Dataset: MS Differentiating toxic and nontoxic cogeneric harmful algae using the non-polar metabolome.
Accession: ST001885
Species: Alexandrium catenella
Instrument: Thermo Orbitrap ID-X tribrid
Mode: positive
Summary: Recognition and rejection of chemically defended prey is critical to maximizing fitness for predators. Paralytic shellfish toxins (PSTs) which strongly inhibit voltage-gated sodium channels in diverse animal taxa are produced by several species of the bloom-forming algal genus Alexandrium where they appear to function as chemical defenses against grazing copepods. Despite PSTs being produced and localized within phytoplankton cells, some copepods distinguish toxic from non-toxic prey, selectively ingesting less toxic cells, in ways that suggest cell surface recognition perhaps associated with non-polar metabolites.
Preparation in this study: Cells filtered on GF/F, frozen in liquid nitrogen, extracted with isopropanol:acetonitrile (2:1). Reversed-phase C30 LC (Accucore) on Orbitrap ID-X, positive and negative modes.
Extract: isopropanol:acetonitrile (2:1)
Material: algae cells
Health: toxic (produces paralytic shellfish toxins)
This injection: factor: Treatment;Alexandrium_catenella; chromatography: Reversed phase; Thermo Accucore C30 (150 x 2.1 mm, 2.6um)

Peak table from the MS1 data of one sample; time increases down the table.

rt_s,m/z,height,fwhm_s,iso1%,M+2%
184,740.604,1.3e6,4,34,-
184,978.615,9.9e5,3,59,-
184,784.524,5.1e5,4,-,-
184,758.557,2.9e6,4,72,-
184,761.448,1.1e6,4,-,-
184,880.651,1.0e6,6,79,-
184,661.465,7.4e5,2,-,-
185,1066.652,2.6e6,4,64,27
185,312.326,1.8e6,3,25,-
185,788.531,1.8e6,3,35,16
185,675.676,1.6e6,3,59,-
185,614.499,1.2e6,3,34,-
185,824.565,6.1e5,3,-,-
185,419.316,5.5e5,7,-,-
185,338.342,2.5e6,4,26,-
185,868.570,7.7e5,3,-,-
185,462.415,6.1e5,4,-,-
185,682.526,4.3e5,6,-,-
186,708.562,2.0e6,4,52,35
186,939.675,1.2e6,9,-,-
187,173.448,1.5e6,3,-,-
187,742.562,8.7e5,3,-,-
187,796.572,8.3e5,4,64,-
187,840.543,8.2e5,4,66,-
187,784.572,6.7e5,5,-,-
187,742.583,6.4e5,5,-,-
187,898.640,6.4e5,4,-,-
187,780.353,6.2e5,4,-,-
187,1499.064,5.8e5,3,-,-
187,887.490,4.9e5,6,-,-
187,643.476,4.4e5,11,-,-
187,760.573,2.4e6,4,66,-
187,792.897,6.9e5,3,-,-
188,1616.014,2.8e6,3,109,46
188,1439.022,2.6e6,3,88,47
188,600.483,2.1e6,3,31,-
188,635.467,1.8e6,3,45,-
188,1521.046,5.8e5,3,-,-
188,333.242,6.5e5,4,-,-
188,940.678,6.1e5,6,-,-
188,797.520,5.3e5,4,-,-
188,835.477,4.4e5,4,-,-
189,670.468,1.9e6,4,55,-
189,938.672,1.9e6,9,-,-
189,173.449,1.1e6,4,-,-
189,876.656,1.0e6,4,-,-
189,884.625,6.5e5,4,-,-
189,698.499,6.3e5,5,68,-
189,740.546,5.9e5,5,-,-
189,720.518,5.1e5,5,-,-
189,826.546,4.7e5,2,-,-
189,1423.915,4.5e5,3,-,-
189,833.597,4.2e5,5,-,-
189,924.656,6.5e5,3,-,-
189,662.499,4.6e5,3,-,-
189,837.480,4.4e5,3,-,-
189,860.625,4.2e5,6,-,-
190,838.546,4.0e6,4,55,16
190,605.420,1.8e6,3,-,-
190,587.409,1.1e6,3,-,-
190,830.614,1.3e6,7,51,-
190,649.458,1.0e6,3,32,-
190,930.645,9.5e5,7,62,-
190,843.502,7.5e5,3,-,-
190,1028.630,7.0e5,4,93,-
190,331.227,6.6e5,4,29,-
190,778.583,5.5e5,2,-,-
190,928.599,5.5e5,3,62,-
190,844.629,4.9e5,7,68,-
190,492.405,4.3e5,5,-,-
190,654.509,4.1e5,3,-,-
191,888.635,2.9e6,3,60,25
191,870.588,1.0e6,7,57,-
191,1231.815,1.0e6,4,73,33
191,787.464,9.0e5,4,45,-
191,383.400,6.6e5,4,39,-
191,478.389,5.4e5,6,-,-
191,906.538,5.4e5,3,88,-
191,643.376,4.6e5,3,-,-
191,810.540,4.5e5,3,-,-
191,591.441,4.2e5,3,-,-
191,812.604,2.4e6,3,48,-
191,664.536,2.0e6,3,50,-
191,818.578,9.2e5,3,-,-
191,416.374,4.6e5,5,-,-
192,795.502,3.0e6,3,44,10
192,814.583,1.1e6,3,57,-
192,670.504,1.0e6,6,48,-
192,642.473,9.9e5,7,-,-
192,1228.866,9.4e5,3,85,28
192,1116.667,7.9e5,5,-,-
192,743.471,4.8e5,2,-,-
192,760.549,4.6e5,2,37,-
193,880.650,6.9e5,4,65,-
193,565.404,5.4e5,3,-,-
193,738.515,1.8e6,4,49,-
194,1016.637,1.9e6,4,61,19
194,1117.671,5.5e5,4,-,-
194,1766.182,1.3e6,3,131,89
194,879.978,7.6e5,3,-,-
